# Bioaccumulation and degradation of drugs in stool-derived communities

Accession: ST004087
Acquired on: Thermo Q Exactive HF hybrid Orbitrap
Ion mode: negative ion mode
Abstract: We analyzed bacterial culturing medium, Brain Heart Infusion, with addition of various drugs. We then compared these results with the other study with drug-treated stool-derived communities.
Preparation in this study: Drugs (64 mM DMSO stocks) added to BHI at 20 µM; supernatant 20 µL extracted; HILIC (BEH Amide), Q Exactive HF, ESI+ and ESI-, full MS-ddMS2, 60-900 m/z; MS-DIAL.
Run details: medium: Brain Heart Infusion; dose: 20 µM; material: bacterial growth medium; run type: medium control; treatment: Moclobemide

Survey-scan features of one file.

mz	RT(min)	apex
190.050	0.71	5.9e5
168.041	0.71	4.7e5
306.131	0.71	4.1e5
89.039	0.71	4.0e5
269.078	0.71	3.3e5
255.062	0.71	2.3e5
172.007	0.71	2.3e5
362.157	0.71	2.2e5
290.009	0.71	2.2e5
385.993	0.71	2.0e5
243.060	0.71	1.9e5
343.126	0.71	1.7e5
364.137	0.71	1.5e5
352.118	0.71	1.5e5
349.902	0.71	1.4e5
590.247	0.71	1.4e5
354.131	0.71	1.3e5
417.199	0.71	1.3e5
253.047	0.71	1.3e5
187.042	0.72	1.4e6
101.023	0.72	1.1e6
128.017	0.72	7.0e5
175.061	0.72	6.5e5
157.011	0.72	4.5e5
186.045	0.72	3.5e5
411.131	0.72	3.5e5
405.199	0.72	2.8e5
144.959	0.72	2.5e5
171.946	0.72	2.1e5
102.055	0.72	1.7e5
306.094	0.72	1.6e5
174.002	0.72	1.4e5
330.086	0.72	1.3e5
100.076	0.72	1.3e5
103.020	0.72	1.3e5
82.953	0.73	1.2e6
188.949	0.73	1.2e6
112.040	0.73	2.4e5
299.089	0.73	2.0e5
232.975	0.73	2.0e5
362.993	0.73	1.8e5
360.142	0.73	1.6e5
322.883	0.73	1.5e5
218.013	0.73	9.0e5
216.056	0.73	6.0e5
292.115	0.73	4.8e5
209.066	0.73	3.7e5
320.074	0.73	3.1e5
256.065	0.73	2.0e5
280.130	0.73	1.7e5
175.097	0.74	4.8e5
184.097	0.74	3.9e5
268.060	0.74	3.8e5
342.172	0.74	2.5e5
179.001	0.74	2.2e5
385.189	0.74	1.7e5
368.219	0.74	1.6e5
305.216	0.74	1.5e5
295.130	0.74	1.3e5
250.072	0.75	7.6e5
71.013	0.75	5.5e5
125.035	0.75	5.5e5
286.120	0.75	3.6e5
152.035	0.75	3.1e5
249.098	0.75	3.0e5
277.184	0.75	2.8e5
190.017	0.75	2.8e5
313.096	0.75	1.9e5
115.020	0.75	1.5e5
390.172	0.75	1.5e5
297.145	0.75	1.3e5
119.034	0.76	1.3e6
246.067	0.76	8.1e5
527.252	0.76	4.6e5
290.034	0.76	4.5e5
303.125	0.76	3.7e5
243.099	0.76	3.5e5
147.026	0.76	3.4e5
291.200	0.76	2.5e5
191.013	0.76	2.4e5
253.119	0.76	1.9e5
289.122	0.76	1.5e5
199.108	0.76	1.3e5
250.108	0.76	9.9e5
155.011	0.76	4.1e5
208.061	0.76	3.4e5
170.045	0.76	2.5e5
332.125	0.76	2.5e5
175.002	0.76	1.3e5
289.141	0.77	2.1e5
230.960	0.77	2.0e5
317.078	0.77	1.3e5
253.002	0.78	1.2e6
87.044	0.78	7.9e5
245.093	0.78	5.6e5
216.930	0.78	3.5e5
173.056	0.78	2.2e5
145.031	0.78	1.6e5
174.077	0.78	1.4e6
411.103	0.78	4.4e5
386.199	0.78	3.0e5
358.168	0.78	2.6e5
370.016	0.78	2.1e5
303.083	0.78	2.1e5
315.156	0.78	1.4e5
255.135	0.79	5.2e5
246.078	0.79	3.3e5
467.097	0.79	3.1e5
297.075	0.79	3.1e5
496.283	0.79	3.1e5
317.125	0.79	3.0e5
345.135	0.79	1.9e5
134.060	0.79	1.6e5
434.198	0.79	1.4e5
398.138	0.79	1.4e5
217.091	0.79	1.4e5
213.124	0.79	1.3e5
371.016	0.79	1.3e5
376.156	0.80	9.2e5
153.041	0.80	6.9e5
219.059	0.80	6.4e5
201.088	0.80	5.3e5
156.030	0.80	3.6e5
237.041	0.80	2.9e5
195.077	0.80	2.6e5
183.780	0.80	2.3e5
182.388	0.80	2.2e5
491.252	0.80	2.1e5
165.019	0.80	2.0e5
80.964	0.80	1.9e5
169.017	0.80	1.8e5
212.093	0.80	1.5e5
205.017	0.80	1.3e5
196.061	0.81	1.4e6
309.101	0.81	1.3e6
84.950	0.81	1.0e6
389.154	0.81	8.9e5
329.013	0.81	7.9e5
251.070	0.81	6.7e5
232.119	0.81	6.7e5
366.166	0.81	4.6e5
283.007	0.81	4.1e5
362.141	0.81	4.0e5
197.056	0.81	3.1e5
221.056	0.81	3.0e5
509.209	0.81	2.8e5
233.012	0.81	2.6e5
157.050	0.81	2.6e5
441.168	0.81	2.4e5
269.151	0.81	2.3e5
372.182	0.81	2.3e5
363.145	0.81	2.2e5
420.182	0.81	2.2e5
154.050	0.81	2.2e5
240.088	0.81	2.0e5
293.055	0.81	1.9e5
308.955	0.81	1.8e5
179.034	0.81	1.8e5
297.109	0.81	1.8e5
232.081	0.81	1.5e5
281.115	0.81	1.5e5
415.168	0.81	1.5e5
228.088	0.81	1.4e5
216.087	0.81	1.3e6
301.141	0.81	9.8e5
151.006	0.81	8.9e5
295.109	0.81	5.6e5
328.157	0.81	4.4e5
184.080	0.81	3.7e5
324.010	0.81	3.5e5
227.089	0.81	3.1e5
266.115	0.81	3.0e5
427.225	0.81	2.6e5
413.210	0.81	2.4e5
354.082	0.81	2.3e5
179.038	0.81	2.1e5
187.061	0.81	2.0e5
127.997	0.81	1.9e5
172.991	0.81	1.9e5
311.125	0.81	1.8e5
94.029	0.81	1.8e5
394.198	0.81	1.6e5
154.087	0.81	1.6e5
285.182	0.81	1.4e5
185.045	0.81	1.4e5
263.035	0.81	1.4e5
207.008	0.81	1.4e5
374.144	0.82	8.6e5
331.156	0.82	7.8e5
138.055	0.82	3.3e5
303.099	0.82	3.3e5
157.014	0.82	2.4e5
171.029	0.82	2.1e5
229.083	0.82	2.0e5
212.056	0.82	1.8e5
316.119	0.82	1.8e5
260.078	0.82	1.7e5
365.025	0.82	1.3e5
342.203	0.83	1.1e6
480.172	0.83	8.9e5
389.052	0.83	5.4e5
194.045	0.83	5.2e5
425.209	0.83	4.9e5
357.167	0.83	3.6e5
325.141	0.83	3.0e5
214.072	0.83	2.2e5
439.257	0.83	1.7e5
453.272	0.83	1.6e5
72.775	0.83	1.6e5
72.774	0.83	1.6e5
304.048	0.83	1.5e5
279.112	0.83	1.5e5
241.041	0.83	1.3e5
391.023	0.83	1.3e5
192.023	0.83	1.3e5
319.166	0.83	1.3e5
242.067	0.83	1.3e5
273.146	0.83	1.3e5
229.119	0.83	1.4e6
243.135	0.83	8.6e5
283.130	0.83	6.8e5
287.125	0.83	6.3e5
112.016	0.83	5.4e5
246.991	0.83	4.2e5
182.028	0.83	3.8e5
248.060	0.83	3.6e5
256.950	0.83	3.4e5
257.078	0.83	3.1e5
410.210	0.83	2.9e5
424.225	0.83	2.8e5
247.109	0.83	2.7e5
271.167	0.83	2.5e5
290.107	0.83	2.1e5
444.156	0.83	2.1e5
467.081	0.83	2.0e5
335.126	0.83	1.8e5
215.053	0.83	1.7e5
272.114	0.83	1.4e5
282.019	0.83	1.3e5
305.151	0.83	1.3e5
234.061	0.83	1.3e5
231.077	0.84	8.7e5
425.173	0.84	5.4e5
200.056	0.84	4.0e5
226.018	0.84	2.5e5
274.130	0.84	1.9e5
487.144	0.84	1.8e5
315.922	0.84	1.6e5
286.177	0.84	1.6e5
285.146	0.84	1.5e5
538.294	0.84	1.4e5
155.001	0.84	1.3e5
160.935	0.84	1.3e5
319.039	0.84	1.3e5
426.244	0.84	1.3e5
218.997	0.84	1.3e5
254.067	0.85	5.8e5
432.145	0.85	2.0e5
417.200	0.85	1.9e5
119.036	0.85	1.8e5
391.184	0.85	1.4e5
154.033	0.85	1.3e5
325.119	0.85	1.1e6
332.059	0.85	7.8e5
194.996	0.85	7.5e5
114.019	0.85	7.4e5
296.082	0.85	5.0e5
186.077	0.85	4.5e5
257.067	0.85	4.4e5
288.109	0.85	3.8e5
215.067	0.85	3.3e5
102.019	0.85	3.3e5
149.024	0.85	2.7e5
217.065	0.85	2.5e5
80.964	0.85	2.5e5
298.177	0.85	2.5e5
199.072	0.85	2.4e5
279.057	0.85	2.3e5
303.131	0.85	2.1e5
135.010	0.85	2.1e5
273.108	0.85	2.0e5
355.020	0.85	2.0e5
173.926	0.85	1.8e5
340.188	0.85	1.7e5
246.044	0.85	1.4e5
134.046	0.86	8.8e5
253.083	0.86	5.4e5
129.018	0.86	4.2e5
262.097	0.86	3.4e5
75.008	0.86	3.4e5
304.079	0.86	3.2e5
334.056	0.86	3.1e5
237.088	0.86	2.0e5
321.110	0.86	2.0e5
89.004	0.86	1.9e5
239.997	0.86	1.7e5
359.078	0.86	1.5e5
361.096	0.86	1.4e5
272.125	0.87	8.4e5
182.045	0.87	6.0e5
168.066	0.87	2.1e5
143.045	0.87	2.0e5
325.044	0.87	1.7e5
567.247	0.87	1.7e5
432.182	0.87	1.6e5
85.029	0.87	1.5e5
306.110	0.87	1.4e5
105.016	0.87	1.3e5
241.083	0.87	1.3e6
272.104	0.87	1.1e6
169.061	0.87	9.3e5
318.110	0.87	8.7e5
341.044	0.87	7.4e5
538.209	0.87	6.7e5
143.034	0.87	6.3e5
173.062	0.87	4.4e5
301.083	0.87	3.2e5
601.159	0.87	2.8e5
326.123	0.87	2.2e5
79.956	0.87	1.9e5
242.093	0.87	1.7e5
468.247	0.88	1.1e6
277.060	0.88	8.6e5
355.076	0.88	4.1e5
241.183	0.88	3.4e5
227.117	0.88	1.4e5
169.014	0.88	1.3e5
483.211	0.89	7.1e5
386.193	0.89	1.3e5
260.104	0.90	1.1e6
286.141	0.90	6.7e5
282.128	0.90	3.9e5
127.039	0.90	2.8e5
204.087	0.90	2.0e5
181.061	0.90	1.8e5
438.165	0.90	1.5e5
277.096	0.90	4.7e5
276.112	0.90	4.0e5
171.946	0.90	3.6e5
169.098	0.90	2.2e5
275.104	0.91	1.3e6
309.109	0.91	9.0e5
386.114	0.91	5.9e5
514.231	0.91	4.9e5
271.096	0.91	4.1e5
537.166	0.91	2.1e5
517.231	0.91	2.0e5
596.330	0.91	1.8e5
502.231	0.91	1.7e5
156.996	0.91	1.5e5
99.044	0.91	1.5e5
186.040	0.92	1.2e6
202.072	0.92	8.6e5
505.229	0.92	8.1e5
197.129	0.92	6.1e5
242.116	0.92	5.5e5
60.279	0.92	5.4e5
60.280	0.92	5.4e5
362.136	0.92	5.1e5
247.099	0.92	4.8e5
80.964	0.92	3.9e5
142.050	0.92	3.4e5
161.026	0.92	3.0e5
181.098	0.92	2.9e5
71.013	0.92	2.4e5
227.103	0.92	2.0e5
206.012	0.92	1.8e5
223.109	0.92	1.7e5
477.246	0.92	1.7e5
219.008	0.92	1.5e5
61.987	0.92	1.3e6
181.050	0.92	1.2e6
180.066	0.92	1.1e6
482.262	0.92	8.7e5
190.076	0.92	8.1e5
219.077	0.92	6.0e5
135.026	0.92	6.0e5
114.023	0.92	5.0e5
229.952	0.92	4.3e5
159.029	0.92	4.2e5
157.011	0.92	4.0e5
140.035	0.92	3.9e5
350.136	0.92	3.5e5
127.000	0.92	3.3e5
231.967	0.92	3.1e5
198.023	0.92	3.0e5
386.157	0.92	3.0e5
276.055	0.92	2.8e5
181.017	0.92	2.4e5
133.050	0.92	2.3e5
230.067	0.92	1.8e5
269.006	0.92	1.7e5
134.030	0.92	1.7e5
138.986	0.92	1.5e5
242.175	0.92	1.3e5
232.975	0.93	1.3e6
330.167	0.93	1.2e6
353.135	0.93	1.2e6
158.045	0.93	1.0e6
88.788	0.93	7.0e5
